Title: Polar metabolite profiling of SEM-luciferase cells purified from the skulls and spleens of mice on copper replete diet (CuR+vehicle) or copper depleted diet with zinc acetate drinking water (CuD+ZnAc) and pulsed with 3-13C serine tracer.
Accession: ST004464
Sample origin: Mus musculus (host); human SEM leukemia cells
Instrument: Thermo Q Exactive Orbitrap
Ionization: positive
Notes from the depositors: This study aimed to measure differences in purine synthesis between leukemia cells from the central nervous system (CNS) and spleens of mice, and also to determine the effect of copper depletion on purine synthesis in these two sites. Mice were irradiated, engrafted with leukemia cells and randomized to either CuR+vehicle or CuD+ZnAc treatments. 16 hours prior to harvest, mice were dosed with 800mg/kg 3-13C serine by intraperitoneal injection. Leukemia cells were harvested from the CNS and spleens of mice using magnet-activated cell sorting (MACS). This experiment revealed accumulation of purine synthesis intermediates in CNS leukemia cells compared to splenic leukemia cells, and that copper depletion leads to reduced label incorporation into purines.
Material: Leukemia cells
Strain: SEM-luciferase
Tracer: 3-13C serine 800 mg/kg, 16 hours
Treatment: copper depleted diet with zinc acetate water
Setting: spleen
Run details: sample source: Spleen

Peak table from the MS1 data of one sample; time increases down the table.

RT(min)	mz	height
2.50	426.347	2.3e5
2.50	818.606	2.2e5
2.52	446.967	6.8e5
2.52	475.044	6.1e5
2.52	149.070	4.8e5
2.52	514.898	4.5e5
2.52	443.279	3.6e5
2.52	246.236	3.1e5
2.52	255.200	3.0e5
2.52	870.966	3.0e5
2.52	340.232	2.8e5
2.52	541.083	2.6e5
2.52	506.224	2.5e5
2.52	857.558	2.4e5
2.52	462.940	2.3e5
2.52	840.593	2.2e5
2.52	793.562	2.1e5
2.52	636.521	2.1e5
2.52	230.243	2.1e5
2.52	152.047	2.1e5
2.52	302.221	2.0e5
2.52	840.543	2.0e5
2.52	443.014	2.0e5
2.52	675.642	1.9e5
2.52	844.623	1.7e5
2.52	729.528	1.5e5
2.54	304.200	3.2e5
2.54	115.086	3.0e5
2.54	424.340	2.3e5
2.54	181.025	2.0e5
2.54	214.982	1.9e5
2.54	372.328	1.5e5
2.56	173.077	3.1e5
2.56	352.143	2.3e5
2.56	505.380	2.1e5
2.56	614.449	2.1e5
2.56	396.310	2.1e5
2.56	352.289	2.0e5
2.56	133.085	1.6e5
2.58	196.153	4.7e5
2.58	188.127	3.1e5
2.58	89.059	2.7e5
2.58	312.177	2.4e5
2.58	258.199	1.9e5
2.58	828.519	1.8e5
2.58	270.948	1.8e5
2.60	170.117	6.0e5
2.60	298.085	3.7e5
2.60	218.208	2.3e5
2.60	308.267	2.1e5
2.60	298.174	2.0e5
2.60	237.191	1.9e5
2.60	274.193	1.9e5
2.61	130.086	7.5e5
2.61	128.118	5.2e5
2.61	142.122	3.3e5
2.61	266.067	2.3e5
2.61	290.259	2.1e5
2.61	740.431	2.0e5
2.61	172.096	1.9e5
2.61	269.203	1.8e5
2.61	267.187	1.6e5
2.63	100.075	4.0e5
2.63	269.956	3.5e5
2.63	723.479	2.7e5
2.63	141.138	2.4e5
2.63	609.354	2.3e5
2.63	395.377	2.2e5
2.63	461.180	2.1e5
2.63	497.313	2.1e5
2.63	195.137	2.0e5
2.63	736.400	1.9e5
2.63	489.331	1.9e5
2.63	117.102	1.6e5
2.65	240.191	1.9e5
2.67	456.891	3.5e5
2.67	295.200	2.0e5
2.67	653.381	1.8e5
2.67	234.144	1.5e5
2.69	504.857	5.9e5
2.69	438.195	2.5e5
2.69	380.317	2.1e5
2.69	191.142	2.0e5
2.69	368.260	2.0e5
2.69	250.981	1.9e5
2.69	561.297	1.8e5
2.69	181.158	1.8e5
2.69	144.065	1.8e5
2.69	214.982	1.7e5
2.69	577.379	1.7e5
2.69	200.127	1.7e5
2.71	208.152	5.6e5
2.71	433.258	2.7e5
2.71	517.087	2.6e5
2.71	413.370	2.3e5
2.71	134.080	2.3e5
2.71	116.106	2.0e5
2.71	356.151	1.8e5
2.71	229.150	1.7e5
2.73	648.224	3.5e5
2.73	203.061	2.2e5
2.73	244.148	2.0e5
2.73	186.148	2.0e5
2.73	708.454	1.9e5
2.73	343.097	1.8e5
2.75	155.081	4.5e5
2.77	533.353	2.1e5
2.77	445.026	1.8e5
2.79	428.224	1.9e5
2.81	505.380	2.5e5
2.81	932.804	2.5e5
2.81	184.132	1.8e5
2.83	488.859	5.6e5
2.83	483.879	3.6e5
2.83	239.134	3.2e5
2.83	126.054	2.6e5
2.83	518.223	2.6e5
2.83	283.069	2.0e5
2.83	435.193	1.9e5
2.83	324.275	1.9e5
2.83	445.309	1.4e5
2.84	103.086	7.6e5
2.84	910.821	7.3e5
2.84	905.865	6.2e5
2.84	894.822	5.5e5
2.84	486.975	5.1e5
2.84	156.149	2.4e5
2.84	74.060	2.4e5
2.84	247.160	2.0e5
2.86	165.113	8.1e5
2.86	166.097	6.7e5
2.86	179.092	6.3e5
2.86	505.948	6.2e5
2.86	170.092	5.3e5
2.86	190.107	5.2e5
2.86	110.071	5.1e5
2.86	126.066	4.5e5
2.86	188.091	4.4e5
2.86	138.065	4.0e5
2.86	209.100	3.3e5
2.86	234.130	3.2e5
2.86	114.066	3.2e5
2.86	141.065	2.6e5
2.86	267.187	2.4e5
2.88	523.921	4.5e5
2.88	484.871	3.8e5
2.88	194.117	2.9e5
2.88	502.213	2.6e5
2.88	148.096	2.5e5
2.88	153.065	2.3e5
2.88	209.011	2.2e5
2.88	458.280	2.1e5
2.88	489.331	2.1e5
2.88	160.132	1.8e5
2.90	884.832	3.6e5
2.90	279.049	1.8e5
2.92	384.291	2.2e5
2.92	815.601	1.8e5
2.92	862.849	1.7e5
2.94	445.977	7.5e5
2.94	852.859	3.6e5
2.94	665.429	2.7e5
2.94	111.493	2.3e5
2.94	147.076	2.2e5
2.94	445.901	2.1e5
2.94	222.218	2.1e5
2.96	396.177	2.5e5
2.96	304.288	2.0e5
2.96	477.279	2.0e5
2.96	726.505	1.8e5
2.98	139.086	3.7e5
2.98	449.955	2.7e5
2.98	445.697	2.1e5
2.98	355.323	2.1e5
2.98	512.382	1.9e5
3.00	121.039	3.2e5
3.00	213.085	2.4e5
3.00	356.262	1.5e5
3.02	411.922	4.7e5
3.02	217.101	3.1e5
3.02	743.507	2.1e5
3.02	658.475	2.0e5
3.04	843.917	5.4e5
3.04	127.086	4.5e5
3.04	115.086	4.4e5
3.04	125.081	4.1e5
3.04	152.081	4.0e5
3.04	276.171	3.5e5
3.04	141.065	2.4e5
3.04	238.094	2.0e5
3.05	146.117	3.4e5
3.05	139.050	2.8e5
3.05	228.227	1.8e5
3.05	305.145	1.6e5
3.05	360.345	1.4e5
3.07	240.097	5.1e5
3.07	258.072	4.7e5
3.07	445.910	4.3e5
3.07	72.050	3.1e5
3.07	137.070	2.6e5
